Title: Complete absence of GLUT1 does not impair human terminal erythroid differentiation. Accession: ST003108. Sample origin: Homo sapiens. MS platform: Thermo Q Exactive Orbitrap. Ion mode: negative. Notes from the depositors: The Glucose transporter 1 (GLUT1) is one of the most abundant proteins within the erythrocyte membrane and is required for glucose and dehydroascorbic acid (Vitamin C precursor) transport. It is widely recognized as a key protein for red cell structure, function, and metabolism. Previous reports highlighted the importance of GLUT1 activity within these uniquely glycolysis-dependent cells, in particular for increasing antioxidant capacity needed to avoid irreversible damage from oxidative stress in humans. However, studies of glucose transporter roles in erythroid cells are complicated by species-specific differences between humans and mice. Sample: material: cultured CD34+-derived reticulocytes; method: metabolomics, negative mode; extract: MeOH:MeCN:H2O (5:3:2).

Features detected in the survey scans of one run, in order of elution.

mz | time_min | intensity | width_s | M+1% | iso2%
161.9124 | 3.39 | 4.5e4 | 40 | - | -
110.9985 | 3.39 | 2.0e4 | 51 | - | -
126.9035 | 3.39 | 1.3e4 | 30 | - | -
197.0134 | 3.39 | 1.0e4 | 25 | - | -
164.0341 | 3.39 | 7.7e3 | 4 | - | -
242.2203 | 3.39 | 7.4e3 | 10 | - | -
585.3573 | 3.39 | 6.9e3 | 3 | - | -
135.9696 | 3.40 | 7.1e4 | 44 | - | -
119.9454 | 3.40 | 1.1e4 | 36 | - | -
87.0435 | 3.40 | 9.1e3 | 11 | - | -
426.1866 | 3.40 | 8.6e3 | 7 | - | -
366.1652 | 3.40 | 8.5e3 | 11 | - | -
141.9224 | 3.40 | 8.3e3 | 15 | - | -
191.0736 | 3.40 | 7.9e3 | 2 | - | -
353.3425 | 3.40 | 7.6e3 | 3 | - | -
677.4490 | 3.40 | 6.5e3 | 6 | - | -
116.9612 | 3.40 | 6.4e3 | 2 | - | -
700.9840 | 3.40 | 6.2e3 | 2 | - | -
403.2884 | 3.41 | 9.9e3 | 24 | - | -
259.1184 | 3.41 | 9.3e3 | 10 | - | -
475.3907 | 3.41 | 1.4e4 | 6 | - | -
515.2812 | 3.41 | 9.9e3 | 8 | - | -
724.5255 | 3.41 | 9.1e3 | 10 | - | -
846.6227 | 3.41 | 8.7e3 | 9 | - | -
868.6058 | 3.41 | 8.5e3 | 7 | - | -
522.3908 | 3.41 | 7.0e3 | 5 | - | -
483.3115 | 3.42 | 1.6e4 | 2 | - | -
371.1379 | 3.42 | 9.5e3 | 5 | - | -
152.0340 | 3.42 | 7.7e3 | 3 | - | -
287.1135 | 3.42 | 7.6e3 | 8 | - | -
253.0930 | 3.43 | 1.2e4 | 23 | - | -
217.8533 | 3.43 | 8.1e3 | 5 | - | -
702.5426 | 3.43 | 7.5e3 | 6 | - | -
786.6728 | 3.43 | 7.5e3 | 3 | - | -
161.0443 | 3.43 | 9.5e3 | 8 | - | -
98.9703 | 3.43 | 8.1e3 | 10 | - | -
257.2392 | 3.43 | 7.0e3 | 6 | - | -
203.0737 | 3.43 | 6.4e3 | 6 | - | -
110.9742 | 3.44 | 2.3e4 | 39 | - | -
313.1648 | 3.44 | 1.2e4 | 44 | - | -
166.0430 | 3.44 | 1.1e4 | 9 | - | -
205.1590 | 3.44 | 1.0e4 | 7 | - | -
150.0006 | 3.44 | 7.9e3 | 3 | - | -
266.1512 | 3.45 | 2.6e4 | 38 | - | -
781.5702 | 3.45 | 7.6e3 | 6 | - | -
112.0024 | 3.45 | 7.6e3 | 5 | - | -
222.1244 | 3.45 | 6.2e3 | 3 | - | -
846.5633 | 3.45 | 6.0e3 | 4 | - | -
293.1793 | 3.45 | 3.7e4 | 35 | - | -
287.9940 | 3.45 | 2.3e4 | 38 | - | -
125.8981 | 3.45 | 1.9e4 | 12 | - | -
140.9849 | 3.45 | 1.3e4 | 42 | - | -
241.1077 | 3.45 | 9.2e3 | 8 | - | -
299.2587 | 3.45 | 7.0e3 | 10 | - | -
229.1440 | 3.45 | 6.8e3 | 3 | - | -
132.9220 | 3.45 | 6.7e3 | 6 | - | -
236.0957 | 3.46 | 1.1e4 | 24 | - | -
820.5497 | 3.46 | 1.0e4 | 16 | - | -
765.5619 | 3.46 | 9.9e3 | 10 | - | -
179.9879 | 3.46 | 9.7e3 | 17 | - | -
794.5746 | 3.46 | 9.2e3 | 4 | - | -
850.4690 | 3.46 | 8.2e3 | 9 | - | -
758.6591 | 3.47 | 2.3e4 | 3 | - | -
279.2328 | 3.47 | 1.1e4 | 17 | - | -
369.2584 | 3.47 | 1.0e4 | 5 | - | -
319.2409 | 3.47 | 3.2e4 | 2 | - | -
757.6564 | 3.47 | 2.9e4 | 3 | - | -
589.4684 | 3.47 | 2.8e4 | 3 | 48 | -
329.2695 | 3.47 | 2.6e4 | 2 | - | -
351.2512 | 3.47 | 2.0e4 | 2 | - | -
567.5354 | 3.47 | 1.8e4 | 2 | - | -
383.1895 | 3.47 | 1.7e4 | 2 | - | -
279.1633 | 3.47 | 1.4e4 | 36 | - | -
381.2409 | 3.47 | 1.1e4 | 2 | - | -
80.9635 | 3.47 | 8.1e3 | 4 | - | -
445.3715 | 3.48 | 2.8e4 | 3 | - | -
341.2230 | 3.48 | 1.7e4 | 3 | - | -
96.0075 | 3.48 | 1.0e4 | 39 | - | -
130.0495 | 3.48 | 1.0e4 | 16 | - | -
367.2246 | 3.48 | 9.2e3 | 5 | - | -
118.0283 | 3.48 | 8.9e3 | 2 | - | -
125.0593 | 3.48 | 8.9e3 | 11 | - | -
341.1955 | 3.48 | 6.9e3 | 3 | - | -
138.8588 | 3.49 | 8.5e3 | 4 | - | -
227.0919 | 3.49 | 8.9e3 | 14 | - | -
823.6451 | 3.49 | 7.4e3 | 6 | - | -
429.2129 | 3.50 | 7.3e4 | 2 | - | -
180.0325 | 3.50 | 3.6e4 | 43 | - | -
125.8986 | 3.50 | 3.1e4 | 7 | - | -
680.4777 | 3.50 | 1.3e4 | 29 | - | -
327.1802 | 3.50 | 9.6e3 | 13 | - | -
143.0336 | 3.50 | 9.2e3 | 4 | - | -
299.1493 | 3.50 | 8.1e3 | 3 | - | -
309.1741 | 3.51 | 1.9e4 | 33 | - | -
133.9903 | 3.51 | 1.7e4 | 32 | - | -
113.0229 | 3.51 | 8.1e3 | 8 | - | -
213.1124 | 3.51 | 7.9e3 | 5 | - | -
202.9695 | 3.51 | 7.4e3 | 4 | - | -
136.9631 | 3.51 | 6.7e3 | 4 | - | -
309.2797 | 3.51 | 4.0e4 | 3 | - | -
126.9344 | 3.51 | 1.4e4 | 29 | - | -
595.3723 | 3.51 | 7.0e3 | 2 | - | -
298.1561 | 3.52 | 1.2e4 | 46 | - | -
190.0136 | 3.52 | 9.0e3 | 4 | - | -
152.0340 | 3.52 | 6.7e3 | 4 | - | -
172.1412 | 3.52 | 6.6e3 | 3 | - | -
136.8972 | 3.53 | 2.2e4 | 3 | - | -
153.8673 | 3.53 | 1.8e4 | 3 | - | -
146.9646 | 3.53 | 9.3e3 | 4 | - | -
112.0388 | 3.53 | 8.2e3 | 6 | - | -
229.1439 | 3.53 | 7.9e3 | 4 | - | -
175.0421 | 3.53 | 7.8e3 | 3 | - | -
187.1330 | 3.53 | 7.3e3 | 5 | - | -
365.0881 | 3.53 | 6.7e3 | 5 | - | -
497.0927 | 3.53 | 1.6e4 | 8 | - | -
83.0485 | 3.53 | 6.9e3 | 2 | - | -
363.1851 | 3.53 | 6.4e3 | 2 | - | -
571.1111 | 3.55 | 1.2e4 | 8 | - | -
846.6233 | 3.55 | 6.8e3 | 2 | - | -
609.3922 | 3.56 | 4.7e4 | 3 | 47 | 27
513.3613 | 3.56 | 2.0e4 | 8 | 52 | -
633.4371 | 3.56 | 2.0e4 | 3 | - | -
619.4212 | 3.56 | 1.3e4 | 3 | - | -
718.5303 | 3.56 | 8.9e3 | 12 | - | -
515.2814 | 3.56 | 7.9e3 | 2 | - | -
197.0133 | 3.56 | 7.7e3 | 4 | - | -
181.0244 | 3.56 | 6.6e3 | 5 | - | -
573.1082 | 3.56 | 6.4e3 | 3 | - | -
112.0137 | 3.57 | 1.1e4 | 20 | - | -
131.0156 | 3.57 | 1.0e4 | 3 | - | -
96.0075 | 3.57 | 1.0e4 | 3 | - | -
144.0652 | 3.57 | 8.8e3 | 5 | - | -
822.6490 | 3.57 | 8.5e3 | 3 | - | -
203.0737 | 3.57 | 8.0e3 | 5 | - | -
213.0761 | 3.57 | 7.2e3 | 5 | - | -
136.8618 | 3.58 | 4.9e4 | 20 | - | -
125.8985 | 3.58 | 4.1e4 | 8 | - | -
127.8959 | 3.58 | 2.2e4 | 12 | - | -
166.0134 | 3.58 | 1.2e4 | 17 | - | -
195.0442 | 3.58 | 9.6e3 | 8 | - | -
219.0871 | 3.58 | 8.7e3 | 3 | - | -
160.9420 | 3.58 | 8.5e3 | 9 | - | -
136.9631 | 3.58 | 7.6e3 | 3 | - | -
128.9315 | 3.58 | 7.3e3 | 6 | - | -
100.9660 | 3.58 | 4.1e4 | 44 | - | -
342.1765 | 3.58 | 3.2e4 | 23 | - | -
257.9387 | 3.58 | 2.2e4 | 6 | - | -
583.3776 | 3.58 | 1.8e4 | 4 | - | -
383.3168 | 3.58 | 1.6e4 | 3 | - | -
112.0024 | 3.58 | 7.4e3 | 5 | - | -
217.8533 | 3.60 | 8.9e3 | 6 | - | -
179.9879 | 3.60 | 9.6e3 | 7 | - | -
485.2707 | 3.61 | 3.7e4 | 39 | - | -
259.1184 | 3.61 | 9.1e3 | 4 | - | -
593.4449 | 3.62 | 2.5e4 | 2 | - | -
157.0494 | 3.62 | 2.2e4 | 17 | - | -
215.1282 | 3.62 | 9.0e3 | 21 | - | -
125.8987 | 3.62 | 4.5e4 | 5 | - | -
114.9477 | 3.62 | 3.7e4 | 19 | - | -
557.4679 | 3.62 | 1.8e4 | 2 | - | -
392.3193 | 3.62 | 1.5e4 | 6 | - | -
173.1172 | 3.62 | 1.4e4 | 8 | - | -
100.9243 | 3.62 | 1.3e4 | 12 | - | -
569.3281 | 3.63 | 3.5e4 | 23 | - | -
792.5289 | 3.63 | 3.4e4 | 8 | - | -
205.0894 | 3.63 | 1.2e4 | 11 | - | -
736.5271 | 3.63 | 1.1e4 | 6 | - | -
335.2954 | 3.63 | 1.0e4 | 2 | - | -
913.5829 | 3.64 | 4.6e4 | 3 | 59 | -
680.5757 | 3.64 | 4.2e4 | 7 | - | -
654.4611 | 3.64 | 3.2e4 | 24 | - | -
961.6039 | 3.64 | 2.5e4 | 1 | - | -
173.0628 | 3.64 | 2.1e4 | 13 | - | -
420.1525 | 3.64 | 1.8e4 | 6 | - | -
343.2670 | 3.64 | 1.8e4 | 7 | - | -
221.0811 | 3.64 | 1.7e4 | 11 | - | -
127.0750 | 3.64 | 1.3e4 | 21 | - | -
211.1332 | 3.64 | 1.2e4 | 7 | - | -
363.1850 | 3.64 | 1.8e4 | 6 | - | -
369.3008 | 3.65 | 1.7e4 | 3 | - | -
191.0736 | 3.65 | 1.6e4 | 10 | - | -
145.0857 | 3.65 | 1.1e4 | 20 | - | -
241.0732 | 3.66 | 7.3e4 | 10 | - | -
653.4588 | 3.66 | 6.4e4 | 23 | - | -
419.1513 | 3.66 | 6.2e4 | 8 | - | -
129.0543 | 3.66 | 5.7e4 | 48 | - | -
277.0510 | 3.66 | 5.6e4 | 10 | - | -
609.3924 | 3.66 | 3.3e4 | 3 | - | -
213.1853 | 3.66 | 3.0e4 | 13 | - | -
397.2541 | 3.66 | 2.6e4 | 11 | - | -
421.1478 | 3.66 | 2.5e4 | 8 | - | -
515.2139 | 3.66 | 2.4e4 | 2 | - | -
572.4810 | 3.66 | 2.3e4 | 5 | - | -
311.1172 | 3.66 | 2.0e4 | 7 | - | -
175.0785 | 3.66 | 2.0e4 | 11 | - | -
824.5792 | 3.66 | 1.7e4 | 3 | - | -
682.5745 | 3.66 | 1.6e4 | 3 | - | -
167.0190 | 3.66 | 1.6e4 | 12 | - | -
595.3729 | 3.66 | 1.5e4 | 6 | - | -
619.4213 | 3.66 | 1.4e4 | 2 | - | -
